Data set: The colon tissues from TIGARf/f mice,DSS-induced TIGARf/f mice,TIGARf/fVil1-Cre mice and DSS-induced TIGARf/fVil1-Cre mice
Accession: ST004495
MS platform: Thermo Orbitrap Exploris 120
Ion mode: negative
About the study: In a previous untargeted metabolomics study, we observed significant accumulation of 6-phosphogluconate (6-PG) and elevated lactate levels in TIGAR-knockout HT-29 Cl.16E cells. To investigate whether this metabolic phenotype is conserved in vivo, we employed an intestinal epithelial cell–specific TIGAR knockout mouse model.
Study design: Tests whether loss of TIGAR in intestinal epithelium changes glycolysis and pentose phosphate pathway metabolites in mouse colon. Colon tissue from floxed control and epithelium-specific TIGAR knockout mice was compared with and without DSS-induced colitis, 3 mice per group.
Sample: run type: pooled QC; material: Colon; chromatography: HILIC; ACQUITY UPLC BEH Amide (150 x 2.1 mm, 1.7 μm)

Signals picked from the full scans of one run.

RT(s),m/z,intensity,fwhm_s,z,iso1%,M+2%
284,210.018,2.6e4,4,-,-,-
284,225.029,2.4e4,4,-,-,-
284,155.008,2.3e4,2,-,-,-
284,190.018,2.2e4,3,-,-,-
284,209.949,8.8e4,4,-,-,-
284,368.222,6.7e4,59,1,32,-
284,190.026,5.0e4,7,-,-,-
284,211.001,3.4e4,5,-,-,-
284,242.010,3.1e4,4,-,-,-
284,392.119,2.4e4,3,-,-,-
285,255.026,1.4e5,2,-,-,-
285,287.140,4.5e4,59,-,-,-
285,155.874,4.2e4,22,-,-,-
285,157.872,2.6e4,20,-,-,-
285,295.871,5.6e4,5,-,-,-
285,293.874,4.6e4,5,-,-,-
286,165.837,1.7e5,6,-,-,-
286,162.839,1.2e5,7,-,-,-
286,190.859,1.2e5,5,-,-,-
286,160.842,1.1e5,7,-,-,-
286,184.010,9.0e4,25,-,-,-
286,203.845,5.7e4,13,-,-,-
286,300.010,3.4e4,23,-,-,-
286,177.903,3.3e4,14,-,-,-
286,261.892,2.9e4,4,-,-,-
286,217.878,2.7e4,6,-,-,-
286,189.858,2.4e4,4,-,-,-
286,356.964,2.4e4,23,-,-,-
286,175.828,2.2e5,12,-,-,-
286,163.840,1.7e5,6,-,-,-
286,374.992,1.4e5,24,-,-,-
286,396.218,1.2e5,58,-,-,-
286,192.856,7.4e4,6,-,-,-
286,274.962,4.1e4,23,-,-,-
286,171.885,4.1e4,6,-,-,-
286,216.989,3.6e4,17,-,-,-
287,174.818,3.0e4,3,-,-,-
288,198.853,1.1e5,13,-,-,-
288,172.821,7.3e4,10,-,-,-
288,161.022,4.5e4,2,-,-,-
288,216.992,3.2e4,3,-,-,-
288,177.825,2.7e4,13,-,-,-
288,222.874,2.5e4,13,-,-,-
288,216.082,2.4e4,8,-,-,-
288,224.871,2.3e4,13,-,-,-
288,220.868,2.2e4,10,-,-,-
289,178.823,9.7e4,13,-,-,-
289,160.038,8.8e4,2,-,-,-
289,198.063,7.4e4,3,-,-,-
289,155.058,3.9e4,3,-,-,-
289,159.042,3.4e4,3,-,-,-
289,157.040,2.8e4,2,-,-,-
289,261.059,2.4e4,2,-,-,-
289,234.040,2.4e4,3,-,-,-
289,172.843,2.4e4,10,-,-,-
289,220.776,2.1e4,9,-,-,-
289,241.802,2.1e4,13,-,-,-
289,200.850,7.8e4,13,-,-,-
289,168.849,2.1e4,10,-,-,-
289,214.783,1.5e5,14,1,5,93
290,212.786,7.5e4,13,-,-,-
290,273.007,4.6e4,2,-,-,-
291,233.078,8.1e4,3,-,-,-
291,269.054,6.7e4,3,-,-,-
291,217.961,8.7e4,24,-,-,-
291,218.778,6.1e4,13,-,-,-
291,359.014,5.3e4,23,-,-,-
291,296.073,4.1e4,3,-,-,-
292,248.850,2.9e4,14,-,-,-
292,246.852,2.4e4,13,-,-,-
292,193.840,2.0e4,15,-,-,-
292,220.920,4.6e4,24,-,-,-
293,218.922,9.2e4,24,-,-,-
293,314.019,6.1e4,3,-,-,-
293,170.847,2.9e4,8,-,-,-
293,365.031,2.3e4,22,-,-,-
293,381.009,9.5e4,23,1,15,-
293,296.008,8.0e4,4,-,-,-
293,387.025,3.8e4,20,-,-,-
293,198.873,2.7e4,17,-,-,-
294,227.074,2.5e4,5,-,-,-
294,392.964,2.2e4,24,-,-,-
295,283.029,8.0e4,24,-,-,-
295,151.061,5.0e4,3,-,-,-
295,169.048,4.7e4,3,-,-,-
295,255.026,3.1e4,2,-,-,-
295,189.067,2.1e5,9,1,11,-
295,217.016,3.3e4,6,-,-,-
295,309.058,2.7e4,10,-,-,-
295,393.962,2.4e4,23,-,-,-
295,205.994,3.0e4,10,-,-,-
295,224.005,2.8e4,9,-,-,-
295,213.052,2.3e4,3,-,-,-
296,216.925,8.9e4,24,-,-,-
296,172.823,4.4e4,3,-,-,-
296,280.978,3.2e4,22,-,-,-
296,223.020,1.2e5,22,-,-,-
296,305.023,8.6e4,21,1,11,-
296,160.038,8.3e4,5,-,-,-
296,179.935,5.0e4,55,-,-,-
296,161.022,4.2e4,4,-,-,-
296,165.077,3.3e4,3,-,-,-
296,157.039,2.4e4,2,-,-,-
297,275.023,4.6e4,3,-,-,-
297,219.956,3.4e4,24,-,-,-
297,168.829,2.2e4,6,-,-,-
298,194.878,1.3e5,17,-,-,-
298,188.083,1.2e5,10,1,12,-
298,200.930,1.2e5,3,-,-,-
298,192.881,1.1e5,17,-,-,-
298,238.904,1.0e5,3,-,-,-
298,209.949,7.2e4,4,-,-,-
298,160.999,6.7e4,3,-,-,-
298,197.808,6.2e4,3,-,-,-
298,185.963,5.4e4,3,-,-,-
298,204.925,5.1e4,3,-,-,-
298,343.032,4.9e4,3,-,-,-
298,291.989,4.0e4,17,-,-,-
298,162.996,2.7e4,3,-,-,-
298,261.029,1.9e5,3,-,-,-
298,229.069,1.4e5,2,-,-,-
298,202.927,9.3e4,3,-,-,-
298,236.907,7.9e4,3,-,-,-
298,196.875,6.7e4,17,-,-,-
298,240.902,6.5e4,3,-,-,-
298,184.048,4.8e4,2,-,-,-
298,218.981,3.3e4,3,-,-,-
298,216.992,3.3e4,5,-,-,-
298,224.975,3.1e4,2,-,-,-
298,301.981,3.0e4,22,-,-,-
298,267.046,2.5e4,3,-,-,-
298,242.899,2.4e4,2,-,-,-
299,172.958,4.3e4,20,-,-,-
299,166.915,2.2e4,32,-,-,-
300,229.145,3.6e4,7,-,-,-
300,243.062,2.1e5,3,-,-,-
300,153.031,6.2e4,3,-,-,-
300,176.843,6.1e4,53,-,-,-
300,180.840,4.0e4,45,-,-,-
300,286.968,2.1e4,8,-,-,-
301,190.910,2.0e5,6,-,-,-
301,224.888,1.3e5,5,-,-,-
301,222.891,1.1e5,5,-,-,-
301,329.016,9.4e4,6,1,14,-
301,172.947,8.1e4,5,1,16,-
301,226.886,7.7e4,5,-,-,-
301,192.907,5.3e4,6,-,-,-
301,178.843,4.6e4,44,-,-,-
301,169.953,4.2e4,5,-,-,-
301,181.919,3.5e4,6,-,-,-
301,171.015,2.1e5,6,1,11,17
301,174.962,1.2e5,5,1,14,30
301,249.988,7.0e4,5,-,-,-
301,189.034,5.8e4,2,-,-,-
301,205.003,4.9e4,5,-,-,-
301,252.980,4.2e4,3,-,-,-
301,235.045,4.0e4,5,-,-,-
301,397.221,3.0e4,58,-,-,-
301,371.010,2.8e4,3,-,-,-
301,180.921,2.7e4,5,-,-,-
301,160.976,2.6e4,5,-,-,-
301,173.027,2.6e4,3,-,-,-
301,365.044,2.4e4,4,-,-,-
301,224.999,2.2e4,4,-,-,-
302,389.037,1.9e5,3,1,12,-
302,313.052,1.6e5,3,-,-,-
302,261.047,1.3e5,3,1,22,14
302,291.057,9.1e4,3,1,17,-
302,395.054,7.3e4,3,-,-,-
302,156.952,7.2e4,4,-,-,-
302,279.999,6.9e4,3,-,-,-
302,155.046,5.8e4,3,-,-,-
302,373.060,4.3e4,3,-,-,-
302,153.958,4.0e4,4,-,-,-
302,193.944,4.0e4,4,-,-,-
302,174.955,3.7e4,4,-,-,-
302,245.973,3.3e4,4,-,-,-
302,346.989,3.1e4,3,-,-,-
302,191.038,3.0e4,4,-,-,-
302,222.011,2.8e4,4,-,-,-
302,343.049,2.8e4,4,-,-,-
302,258.997,2.3e4,3,-,-,-
302,334.983,2.1e4,2,-,-,-
303,199.978,2.1e5,5,-,-,-
303,241.974,1.4e5,5,-,-,-
303,210.959,1.3e5,6,-,-,-
303,359.027,1.1e5,4,1,14,-
303,231.036,6.7e4,6,1,19,-
303,222.969,6.3e4,6,-,-,-
303,217.034,4.8e4,5,-,-,-
303,200.061,4.8e4,2,-,-,-
303,283.041,3.7e4,4,-,-,-
303,185.065,3.3e4,7,-,-,-
303,195.941,2.1e4,5,-,-,-
303,204.965,1.7e5,6,1,7,45
303,257.984,1.5e5,5,1,15,-
303,225.958,1.4e5,5,-,-,-
303,205.963,1.4e5,6,-,-,-
303,203.087,8.9e4,6,-,-,-
303,212.956,7.2e4,5,1,20,64
303,310.115,5.8e4,6,-,-,-
303,245.966,5.7e4,5,-,-,-
303,215.054,5.3e4,4,-,-,-
303,360.111,5.2e4,3,-,-,-
303,236.079,4.7e4,4,-,-,-
303,220.083,3.2e4,6,-,-,-
303,175.961,3.1e4,5,-,-,-
303,251.007,2.5e4,5,-,-,-
303,202.965,2.4e4,6,-,-,-
303,192.052,2.2e4,5,-,-,-
303,172.016,2.1e4,6,-,-,-
304,264.074,3.7e4,16,-,-,-
304,253.031,3.2e4,6,-,-,-
304,313.040,2.5e4,5,-,-,-
304,203.074,2.5e4,8,-,-,-
304,228.069,2.5e4,6,-,-,-
304,189.976,2.3e4,6,-,-,-
304,207.940,2.3e4,6,-,-,-
304,192.998,4.6e4,5,-,-,-
304,241.145,3.2e4,58,-,-,-
304,226.072,2.8e4,7,-,-,-
304,390.004,2.1e4,9,-,-,-
305,152.072,1.9e5,6,1,9,-
305,348.104,1.8e5,8,1,13,14
305,160.038,9.6e4,5,-,-,-
305,342.019,9.5e4,6,-,-,-
305,344.017,8.6e4,6,-,-,-
305,166.051,7.3e4,7,-,-,-
305,161.022,5.6e4,5,-,-,-
305,363.103,5.2e4,7,-,-,-
305,200.093,5.1e4,8,-,-,-
305,160.935,3.4e4,7,-,-,-
305,227.074,3.4e4,5,-,-,-
305,196.062,2.9e4,6,-,-,-
305,184.984,2.8e4,6,-,-,-
305,208.062,2.8e4,6,-,-,-
305,377.120,2.3e4,5,-,-,-
305,191.021,2.3e4,10,-,-,-
306,312.130,2.0e5,3,-,-,-
306,285.094,1.6e5,3,-,-,-
306,279.062,9.1e4,3,1,21,-
306,380.119,5.7e4,5,1,22,-
306,159.042,4.6e4,19,-,-,-
306,321.076,4.1e4,6,-,-,-
306,182.082,3.8e4,5,-,-,-
306,250.976,3.2e4,5,-,-,-
306,157.039,3.1e4,5,-,-,-
306,172.062,2.8e4,6,-,-,-
306,336.093,5.3e4,5,-,-,-
306,171.078,4.6e4,5,-,-,-
306,185.046,4.1e4,7,-,-,-
307,254.034,1.6e5,4,1,8,-
307,210.038,1.4e5,4,-,-,-
307,321.130,1.4e5,2,-,-,-
307,215.067,6.1e4,5,-,-,-
307,323.073,5.9e4,19,-,-,-
307,246.075,4.9e4,6,-,-,-
307,262.079,4.5e4,5,-,-,-
307,317.977,3.7e4,53,-,-,-
307,327.005,2.4e4,5,-,-,-
307,219.039,2.4e5,3,1,9,-
307,256.014,1.3e5,5,-,-,-
307,274.985,6.7e4,5,-,-,-
307,255.936,4.2e4,4,-,-,-
307,240.036,3.7e4,5,-,-,-
307,233.889,3.7e4,3,-,-,-
307,279.981,3.7e4,4,-,-,-
307,246.062,3.2e4,27,-,-,-
307,231.892,2.8e4,4,-,-,-
307,273.987,2.8e4,4,-,-,-
307,338.017,2.4e4,4,-,-,-
307,296.054,2.2e4,12,-,-,-
307,261.964,2.1e4,5,-,-,-
308,192.959,9.1e4,25,-,-,-
308,216.925,9.0e4,25,-,-,-
308,218.922,8.6e4,25,-,-,-
308,320.099,7.4e4,5,-,-,-
308,282.084,6.2e4,10,-,-,-
308,319.115,5.4e4,7,-,-,-
308,220.920,4.1e4,25,-,-,-
308,198.976,4.0e4,26,-,-,-
308,194.956,3.7e4,25,-,-,-
308,257.933,3.2e4,4,-,-,-
308,155.983,3.2e4,4,-,-,-
308,210.931,2.7e4,12,-,-,-
309,381.009,9.1e4,26,1,12,-
309,274.962,2.0e4,24,-,-,-
309,219.978,1.2e5,28,-,-,-
309,284.062,7.8e4,12,-,-,-
310,387.025,4.1e4,29,-,-,-
310,260.078,2.1e4,8,-,-,-
310,212.091,1.2e5,4,1,9,-
310,347.109,8.7e4,14,-,-,-
310,280.978,2.6e4,19,-,-,-
311,188.020,2.5e5,30,-,-,-
311,305.023,9.8e4,30,1,11,-
311,288.077,3.9e4,5,-,-,-
311,158.082,2.5e4,4,-,-,-
312,379.043,7.4e4,2,-,-,-
312,194.082,3.2e4,60,-,-,-
312,155.010,2.4e4,2,-,-,-
312,254.034,1.6e5,3,1,7,-
313,217.961,9.4e4,29,-,-,-
313,215.033,4.0e4,5,-,-,-
314,202.987,8.1e4,27,-,-,-
314,174.017,3.7e4,3,-,-,-
315,161.022,3.8e4,4,-,-,-
315,157.039,2.2e4,6,-,-,-
315,193.072,9.2e4,3,-,-,-
315,267.065,3.0e4,7,-,-,-
315,161.045,3.0e4,7,-,-,-
316,167.878,1.2e5,57,-,-,-
316,169.878,1.0e5,57,-,-,-
316,219.007,7.4e4,30,-,-,-
316,283.078,5.1e4,13,-,-,-
316,159.939,4.7e4,30,-,-,-
316,190.986,4.5e4,28,-,-,-
316,171.874,3.9e4,57,-,-,-
316,156.945,2.4e4,31,-,-,-
316,364.087,2.3e4,2,-,-,-
316,210.018,2.1e4,3,-,-,-
316,202.026,1.2e5,28,-,-,-
316,150.042,2.3e4,3,-,-,-
317,352.124,1.9e5,5,1,15,-
317,215.028,8.6e4,3,-,-,-
317,155.010,5.7e4,4,-,-,-
317,179.056,5.4e4,10,-,-,-
317,248.079,4.6e4,4,-,-,-
317,260.980,3.9e4,3,-,-,-
317,180.041,3.6e4,3,-,-,-
317,201.088,3.3e4,3,-,-,-
318,174.002,2.1e5,5,1,4,43
318,213.017,1.9e5,10,1,6,34
318,159.030,1.4e5,4,-,-,-
318,177.041,1.3e5,4,1,7,-
318,267.072,1.2e5,3,1,11,-
318,256.059,9.9e4,20,1,9,35
318,276.073,9.5e4,5,1,10,-
318,211.929,9.2e4,9,-,-,-
318,191.984,6.5e4,29,-,-,-
318,310.114,5.7e4,4,-,-,-
318,210.038,5.4e4,2,-,-,-
318,201.038,4.4e4,3,-,-,-
318,176.056,3.1e4,4,-,-,-
318,220.083,2.9e4,5,-,-,-
318,213.927,2.7e4,7,-,-,-
318,218.067,2.6e4,11,-,-,-
318,257.984,2.5e4,3,-,-,-
318,196.994,1.0e5,27,-,-,-
318,238.948,8.8e4,6,-,-,-
318,222.953,6.0e4,32,-,-,-
318,228.028,6.0e4,5,-,-,-
318,176.960,5.0e4,4,-,-,-
318,259.963,4.3e4,4,-,-,-
318,217.017,3.8e4,29,-,-,-
318,152.002,3.4e4,4,-,-,-
318,182.997,2.7e4,6,-,-,-
318,201.957,2.4e4,16,-,-,-
318,205.072,2.2e4,12,-,-,-
319,169.062,1.1e5,2,-,-,-
319,215.065,5.2e4,4,-,-,-
319,190.072,2.9e4,2,-,-,-
320,212.091,6.9e4,5,-,-,-
320,288.002,2.8e4,10,-,-,-
320,288.077,2.6e4,5,-,-,-
320,201.013,7.4e4,3,-,-,-
320,300.010,3.8e4,28,-,-,-
320,152.058,2.8e4,18,-,-,-
321,223.954,1.6e5,28,-,-,-
321,218.958,1.4e5,29,-,-,-
321,225.951,9.4e4,27,1,16,68
321,184.010,8.9e4,28,1,13,16
321,285.094,7.9e4,3,-,-,-
321,260.072,4.3e4,3,-,-,-
321,258.075,1.5e5,3,-,-,-
321,224.056,6.8e4,7,-,-,-
321,179.965,2.1e4,42,-,-,-
322,174.993,2.5e5,30,-,-,-
322,203.023,1.4e5,28,-,-,-
322,283.029,9.7e4,28,-,-,-
322,396.982,3.1e4,26,-,-,-
322,254.034,2.7e4,2,-,-,-
322,314.979,2.6e4,28,-,-,-
322,203.030,2.6e4,27,-,-,-
322,230.997,2.2e4,2,-,-,-
322,374.992,1.2e5,27,1,13,-
322,238.969,4.6e4,57,-,-,-
322,196.980,4.4e4,28,-,-,-
322,359.014,4.2e4,26,1,23,14
322,197.963,3.3e4,29,-,-,-
322,316.979,2.7e4,53,-,-,-
322,322.973,2.7e4,35,-,-,-
323,244.965,2.5e5,47,-,-,-
323,231.978,8.4e4,54,-,-,-
323,168.060,2.7e4,2,-,-,-
323,209.067,2.1e4,4,-,-,-
324,300.106,9.0e4,2,1,12,-
324,303.081,8.8e4,2,-,-,-
324,215.960,2.4e4,28,-,-,-
324,191.103,2.4e4,2,-,-,-
